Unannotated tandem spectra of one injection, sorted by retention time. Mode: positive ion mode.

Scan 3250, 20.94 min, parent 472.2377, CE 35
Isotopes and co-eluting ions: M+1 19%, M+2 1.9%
#m/z,norm. int.
157.9244,0.03
174.0670,0.05
250.9998,0.05
259.1029,0.10
264.0859,1.00
274.0446,0.06
295.0398,0.37
360.2939,0.11
368.2339,0.31
382.2451,0.03
394.0849,0.03
406.1481,0.07
453.1658,0.03
454.1237,0.04

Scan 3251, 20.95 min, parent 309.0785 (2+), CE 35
#m/z,norm. int.
130.0098,0.87
131.0627,0.04
244.6769,0.36
271.6226,0.32
277.6296,0.38
299.9414,0.15
300.6439,0.83
357.1260,0.09
358.5116,0.05
359.2041,1.00
360.1821,0.05
385.0707,0.07
413.1370,0.14
486.2489,0.05
487.5464,0.06
488.2325,0.55
489.2292,0.07
542.3117,0.19

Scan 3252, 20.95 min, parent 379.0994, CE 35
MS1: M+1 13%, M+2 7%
#m/z,norm. int.
247.0235,1.00
249.1586,0.04
253.0686,0.04
257.1598,0.04
276.9617,0.06
289.0687,0.19
290.9868,0.04
305.3456,0.10
313.9123,0.20
317.1450,0.03
319.2186,0.05
320.9817,0.05
331.0603,0.07
332.9026,0.07
342.0348,0.04
347.9372,0.06
360.2238,0.23
361.1848,0.36

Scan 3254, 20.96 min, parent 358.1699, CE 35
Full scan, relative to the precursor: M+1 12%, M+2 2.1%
#m/z,norm. int.
114.9289,0.07
178.8486,0.04
208.9328,0.14
225.9947,0.03
240.8955,0.03
258.7358,0.42
294.2213,0.17
294.9557,1.00
340.6600,0.50

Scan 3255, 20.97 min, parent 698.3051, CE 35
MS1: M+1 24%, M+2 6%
#m/z,norm. int.
294.6772,0.41
498.0776,0.25
544.3544,1.00
567.0986,0.80
652.3461,0.17

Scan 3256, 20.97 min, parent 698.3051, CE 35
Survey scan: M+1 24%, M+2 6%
#m/z,norm. int.
313.1694,0.19
549.1620,0.22
565.3448,1.00
627.3891,0.86

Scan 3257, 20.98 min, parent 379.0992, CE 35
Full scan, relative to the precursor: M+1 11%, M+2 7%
#m/z,norm. int.
201.1231,0.07
247.0193,1.00
264.9865,0.06
288.9615,0.13
305.2867,0.06
313.7568,0.11
316.1727,0.05
331.1934,0.14
333.0522,0.13
334.0816,0.08
343.3543,0.08
348.1546,0.08
360.3454,0.17
361.1418,0.25

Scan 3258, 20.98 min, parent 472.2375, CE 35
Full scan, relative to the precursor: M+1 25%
#m/z,norm. int.
162.0149,0.08
204.0289,0.10
221.2757,0.15
251.2245,0.40
257.2153,0.11
264.0231,1.00
295.1262,0.10
338.9784,0.09
339.7473,0.12
367.8910,0.58
373.7937,0.11
395.2492,0.12
407.1565,0.08
425.0688,0.13
426.2222,0.11
428.3182,0.11
453.2644,0.12
454.3567,0.28

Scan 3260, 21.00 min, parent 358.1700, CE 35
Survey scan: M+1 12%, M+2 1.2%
#m/z,norm. int.
114.9848,0.07
208.8688,0.12
258.7931,0.35
294.8700,1.00
339.9815,0.09
340.8329,0.40

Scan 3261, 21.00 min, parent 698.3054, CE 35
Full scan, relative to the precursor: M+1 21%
#m/z,norm. int.
318.0382,0.14
518.1099,0.15
584.3033,1.00
622.1577,0.25
625.4276,0.19
649.7073,0.37
680.2991,0.55

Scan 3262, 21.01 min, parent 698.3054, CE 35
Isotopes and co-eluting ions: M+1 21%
#m/z,norm. int.
564.9220,0.55
567.4236,0.34
653.3085,0.38
681.0118,1.00

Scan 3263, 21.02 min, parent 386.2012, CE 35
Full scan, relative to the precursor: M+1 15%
#m/z,norm. int.
115.1085,0.33
133.1264,0.25
178.2020,0.38
197.0444,0.13
209.0828,0.14
258.7775,0.88
275.0746,0.16
281.9569,0.14
294.9551,1.00
310.3198,0.17
316.1601,0.14
340.4109,0.52
349.8338,0.11
358.3227,0.11
366.1581,0.16
367.2550,0.22
368.3363,0.32
376.3000,0.33

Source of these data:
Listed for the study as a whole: Petroselinum crispum, blank sample
Instrument: LTQ-FT (Thermo Fisher Scientific)
This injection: organism: Petroselinum crispum; cultivar: Paramount; treatment: cultivation shelf grown, 34S labeled
Study: LC-MS analysis of parsley
Accession: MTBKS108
